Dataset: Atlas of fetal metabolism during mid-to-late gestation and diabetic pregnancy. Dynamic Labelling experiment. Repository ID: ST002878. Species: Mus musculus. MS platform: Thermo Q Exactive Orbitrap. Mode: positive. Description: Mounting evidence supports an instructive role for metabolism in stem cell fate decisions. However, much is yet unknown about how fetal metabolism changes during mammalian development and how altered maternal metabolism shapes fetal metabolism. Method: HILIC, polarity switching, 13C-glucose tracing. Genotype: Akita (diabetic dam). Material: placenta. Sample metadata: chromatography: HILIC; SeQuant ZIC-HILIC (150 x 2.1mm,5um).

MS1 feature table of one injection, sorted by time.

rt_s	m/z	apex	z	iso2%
1515	432.279	3.2e3	-	-
1515	244.132	2.6e3	-	-
1519	815.745	4.7e3	-	-
1519	552.388	3.5e3	-	-
1519	634.817	3.4e3	-	-
1519	181.097	3.2e3	-	-
1519	275.257	3.1e3	-	-
1519	186.912	2.6e3	-	-
1519	126.055	2.5e3	-	-
1522	824.763	4.3e3	-	-
1522	526.429	3.2e3	-	-
1522	773.754	3.1e3	-	-
1522	153.102	3.0e3	-	-
1522	252.996	2.4e3	-	-
1526	133.086	3.6e3	-	-
1526	314.178	3.6e3	-	-
1526	445.118	3.3e3	-	-
1526	355.367	3.3e3	-	-
1526	510.397	2.7e3	-	-
1526	121.065	2.2e3	-	-
1529	112.121	5.1e3	-	-
1529	128.965	4.4e3	-	-
1529	529.923	3.6e3	-	-
1529	118.068	2.5e3	-	-
1533	79.022	1.0e5	1	-
1533	95.086	8.7e4	-	-
1533	112.124	5.6e3	-	-
1533	729.790	4.3e3	-	-
1533	700.764	3.8e3	-	-
1533	659.776	3.0e3	-	-
1533	226.107	3.0e3	-	-
1533	446.425	2.7e3	-	-
1533	198.185	2.6e3	-	-
1533	225.184	2.4e3	-	-
1533	800.809	2.3e3	-	-
1536	826.736	1.1e4	-	-
1536	136.105	2.4e3	-	-
1539	128.949	3.2e4	-	-
1539	740.781	4.5e3	-	-
1539	910.719	3.9e3	-	-
1539	813.772	3.7e3	-	-
1539	137.025	3.6e3	-	-
1539	262.143	2.9e3	-	-
1543	594.800	7.6e3	-	-
1543	866.757	4.2e3	-	-
1543	128.939	3.7e3	-	-
1543	120.024	3.3e3	-	-
1543	837.727	3.1e3	-	-
1543	299.305	3.1e3	-	-
1543	448.849	3.0e3	-	-
1543	129.127	2.6e3	-	-
1543	240.170	2.1e3	-	-
1546	709.781	5.6e3	-	-
1546	112.125	5.1e3	-	-
1546	625.800	5.0e3	-	-
1546	711.753	3.5e3	-	-
1546	272.257	2.8e3	-	-
1550	128.963	6.2e3	-	-
1550	140.070	2.8e3	-	-
1550	280.263	2.7e3	-	-
1553	230.247	2.0e4	1	-
1553	321.040	3.7e3	-	-
1553	877.745	2.9e3	-	-
1553	718.800	2.5e3	-	-
1556	583.809	8.0e3	-	-
1556	932.700	5.1e3	-	-
1556	793.763	4.6e3	-	-
1556	157.122	2.7e3	-	-
1556	136.087	2.6e3	-	-
1556	144.081	2.4e3	-	-
1563	149.020	2.9e3	-	-
1563	244.132	2.8e3	-	-
1563	181.158	2.4e3	-	-
1563	262.143	2.1e3	-	-
1567	100.076	3.9e4	-	-
1567	112.109	3.8e4	-	-
1567	128.949	3.2e4	-	-
1567	568.782	3.0e3	-	-
1567	126.055	2.7e3	-	-
1567	244.190	2.4e3	-	-
1570	541.397	3.6e3	-	-
1570	199.096	3.0e3	-	-
1574	144.927	4.8e4	-	-
1574	132.102	2.6e3	-	-
1574	462.819	2.6e3	-	-
1574	432.237	2.4e3	-	-
1577	112.108	3.5e4	-	-
1577	572.804	4.0e3	-	-
1577	824.764	3.3e3	-	-
1577	128.143	3.0e3	-	-
1581	95.086	9.6e4	-	-
1581	261.159	3.5e3	-	-
1581	412.319	3.3e3	-	-
1581	507.978	3.1e3	-	-
1581	432.279	3.0e3	-	-
1581	225.184	3.0e3	-	-
1581	605.370	2.8e3	-	-
1581	370.185	2.8e3	-	-
1584	249.184	3.0e3	-	-
1587	157.086	3.9e3	-	-
1587	96.045	3.2e3	-	-
1587	136.087	2.8e3	-	-
1587	139.086	2.6e3	-	-
1587	573.949	2.6e3	-	-
1587	137.071	2.2e3	-	-
1591	169.133	3.2e3	-	-
1591	87.044	2.9e3	-	-
1591	108.045	2.5e3	-	-
1591	105.074	2.5e3	-	-
1594	634.818	3.8e3	-	-
1594	280.262	2.8e3	-	-
1594	659.775	2.7e3	-	-
1594	222.112	2.2e3	-	-
1597	202.216	9.5e3	-	-
1597	253.179	3.2e3	-	-
1597	128.964	2.9e3	-	-
1597	237.184	2.7e3	-	-
1597	110.105	2.6e3	-	-
1601	822.738	4.0e3	-	-
1601	866.757	2.4e3	-	-
1601	200.200	2.3e3	-	-
1604	304.299	4.6e3	-	-
1607	336.325	2.3e3	-	-
1607	244.190	2.2e3	-	-
1614	112.108	3.8e4	1	-
1617	694.748	3.1e3	-	-
1617	163.039	2.2e3	-	-
1617	526.429	2.2e3	-	-
1621	240.170	2.0e3	-	-
1624	487.840	3.0e3	-	-
1624	165.102	2.3e3	-	-
1624	370.185	2.3e3	-	-
1631	95.086	9.5e4	-	-
1631	249.184	3.1e3	-	-
1634	253.215	2.7e3	-	-
1634	169.949	2.5e3	-	-
1634	271.226	2.5e3	-	-
1634	168.942	2.3e3	-	-
1638	106.989	2.6e3	-	-
1638	251.200	2.6e3	-	-
1638	840.731	2.2e3	-	-
1638	213.148	1.9e3	-	-
1641	128.969	3.0e3	-	-
1641	115.087	2.4e3	-	-
1641	687.799	2.3e3	-	-
1644	462.818	3.0e3	-	-
1644	121.065	2.5e3	-	-
1654	112.108	4.1e4	-	-
1654	212.084	6.5e3	-	-
1654	127.075	6.2e3	-	-
1658	95.086	9.7e4	-	-
